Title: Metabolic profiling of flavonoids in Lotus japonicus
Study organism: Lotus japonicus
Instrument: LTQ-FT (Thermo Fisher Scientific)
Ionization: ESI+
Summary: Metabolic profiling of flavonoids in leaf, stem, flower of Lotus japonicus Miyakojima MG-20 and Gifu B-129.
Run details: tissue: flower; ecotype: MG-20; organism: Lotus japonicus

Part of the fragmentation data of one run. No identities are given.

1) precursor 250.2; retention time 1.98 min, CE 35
173.1 ... 100
115.0 ... 35
117.0 ... 13
175.0 ... 12
172.4 ... 11
174.0 ... 8
230.9 ... 8
101.1 ... 6
116.1 ... 3

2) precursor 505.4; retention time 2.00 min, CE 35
271.3 ... 100
438.1 ... 12
463.8 ... 4
439.1 ... 4
466.6 ... 4
477.5 ... 3
459.0 ... 3
460.5 ... 3
476.7 ... 3
462.8 ... 3
457.9 ... 2
487.7 ... 2
455.4 ... 2

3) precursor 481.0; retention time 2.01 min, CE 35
440.0 ... 100
438.0 ... 28
441.0 ... 18
439.2 ... 17
457.6 ... 12
457.0 ... 4
455.6 ... 4
458.6 ... 2

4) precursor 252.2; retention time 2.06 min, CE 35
207.1 ... 100
208.2 ... 8
175.0 ... 4
174.1 ... 2

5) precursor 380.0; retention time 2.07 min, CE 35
312.0 ... 100
311.0 ... 43
310.0 ... 18
313.0 ... 12

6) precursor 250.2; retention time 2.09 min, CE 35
173.0 ... 100
115.0 ... 29
117.0 ... 12
174.0 ... 11
175.0 ... 7
101.0 ... 5
231.0 ... 4
116.0 ... 2

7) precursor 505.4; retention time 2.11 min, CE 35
271.3 ... 100
438.0 ... 20
464.6 ... 4
462.9 ... 4
458.5 ... 3
468.4 ... 3
459.3 ... 3
463.9 ... 2
439.0 ... 2

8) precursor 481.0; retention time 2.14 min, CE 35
440.0 ... 100
438.0 ... 17
457.4 ... 16
440.9 ... 15
439.0 ... 14
455.6 ... 2
458.6 ... 2

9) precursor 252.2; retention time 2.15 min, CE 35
207.1 ... 100
208.1 ... 11
175.1 ... 3
195.1 ... 3

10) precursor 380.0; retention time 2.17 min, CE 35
312.0 ... 100
311.1 ... 58
310.0 ... 20
313.0 ... 12

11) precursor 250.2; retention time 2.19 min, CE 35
173.0 ... 100
115.0 ... 31
117.0 ... 13
174.0 ... 11
175.0 ... 8
101.1 ... 6
231.0 ... 5
116.1 ... 3

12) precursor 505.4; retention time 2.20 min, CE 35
271.2 ... 100
437.9 ... 22
458.8 ... 7
487.0 ... 5
464.0 ... 5
463.0 ... 4
485.2 ... 4
455.3 ... 3
486.0 ... 2
481.7 ... 2
464.9 ... 2
344.2 ... 2

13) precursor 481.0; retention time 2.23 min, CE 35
440.0 ... 100
440.9 ... 19
438.0 ... 18
457.7 ... 15
438.9 ... 13
456.9 ... 6
455.6 ... 3

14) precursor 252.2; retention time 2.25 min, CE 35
207.0 ... 100
208.1 ... 7
175.1 ... 5
195.1 ... 2

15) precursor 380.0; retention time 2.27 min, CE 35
312.0 ... 100
311.0 ... 40
310.0 ... 18
313.0 ... 11

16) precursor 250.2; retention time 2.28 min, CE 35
173.0 ... 100
115.0 ... 31
174.0 ... 13
117.1 ... 11
175.0 ... 7
100.9 ... 5
230.9 ... 5
116.1 ... 4

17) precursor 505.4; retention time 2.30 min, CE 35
271.2 ... 100
438.0 ... 24
462.9 ... 6
439.0 ... 3
487.3 ... 3
458.1 ... 3
448.2 ... 3
460.8 ... 2
486.5 ... 2
464.2 ... 2
459.1 ... 2

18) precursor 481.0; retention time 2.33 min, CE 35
440.0 ... 100
438.0 ... 22
439.2 ... 17
441.0 ... 16
457.5 ... 14
455.6 ... 4
456.6 ... 2
458.5 ... 2

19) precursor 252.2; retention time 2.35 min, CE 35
207.1 ... 100
208.1 ... 9
195.0 ... 3
175.2 ... 3

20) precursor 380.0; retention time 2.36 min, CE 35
311.9 ... 100
310.9 ... 42
309.9 ... 30
312.9 ... 12

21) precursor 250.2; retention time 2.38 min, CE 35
173.0 ... 100
114.9 ... 31
117.1 ... 10
174.0 ... 9
175.0 ... 7
100.9 ... 5
230.9 ... 4
116.0 ... 3

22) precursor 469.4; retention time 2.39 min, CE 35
235.2 ... 100
297.2 ... 44
427.9 ... 37
428.9 ... 24
237.2 ... 19
425.2 ... 16
423.0 ... 16
445.7 ... 14
452.2 ... 13
429.8 ... 11
236.5 ... 10
413.1 ... 9
233.2 ... 9
424.1 ... 8
458.3 ... 8
435.8 ... 7
446.5 ... 7
451.1 ... 6
455.0 ... 6
440.9 ... 6
417.5 ... 5
367.7 ... 5
433.5 ... 4
285.1 ... 4
313.1 ... 4
314.9 ... 4
357.8 ... 3
452.9 ... 3

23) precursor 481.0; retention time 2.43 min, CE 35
440.0 ... 100
437.9 ... 27
440.9 ... 15
457.5 ... 14
438.9 ... 12
455.8 ... 3
455.2 ... 2

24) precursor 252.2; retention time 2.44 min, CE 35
207.1 ... 100
208.2 ... 9
175.2 ... 4
195.2 ... 3

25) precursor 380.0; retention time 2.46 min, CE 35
311.9 ... 100
311.0 ... 43
309.9 ... 19
312.9 ... 13

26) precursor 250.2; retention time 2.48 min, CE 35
173.0 ... 100
115.0 ... 33
117.1 ... 13
174.0 ... 12
175.0 ... 8
230.9 ... 7
101.0 ... 5
116.1 ... 3

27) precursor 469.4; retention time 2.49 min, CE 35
235.2 ... 100
428.9 ... 66
297.2 ... 65
427.9 ... 55
236.7 ... 34
425.0 ... 28
423.4 ... 25
429.9 ... 22
452.0 ... 16
233.3 ... 15
446.7 ... 14
449.0 ... 14
427.2 ... 14
445.8 ... 12
422.4 ... 12
433.8 ... 10
401.9 ... 8
371.1 ... 7
363.9 ... 7
453.0 ... 7
456.7 ... 6
412.5 ... 6
380.9 ... 6
399.7 ... 6
413.2 ... 5
451.1 ... 5
271.5 ... 5
340.0 ... 4

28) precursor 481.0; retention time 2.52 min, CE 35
440.0 ... 100
438.1 ... 22
440.9 ... 17
439.1 ... 16
457.5 ... 15
455.6 ... 4
456.6 ... 3
458.7 ... 2

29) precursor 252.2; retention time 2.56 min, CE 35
207.0 ... 100
208.2 ... 8
175.0 ... 3
195.1 ... 3

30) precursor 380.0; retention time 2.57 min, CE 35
311.9 ... 100
311.0 ... 41
310.0 ... 16
312.9 ... 13
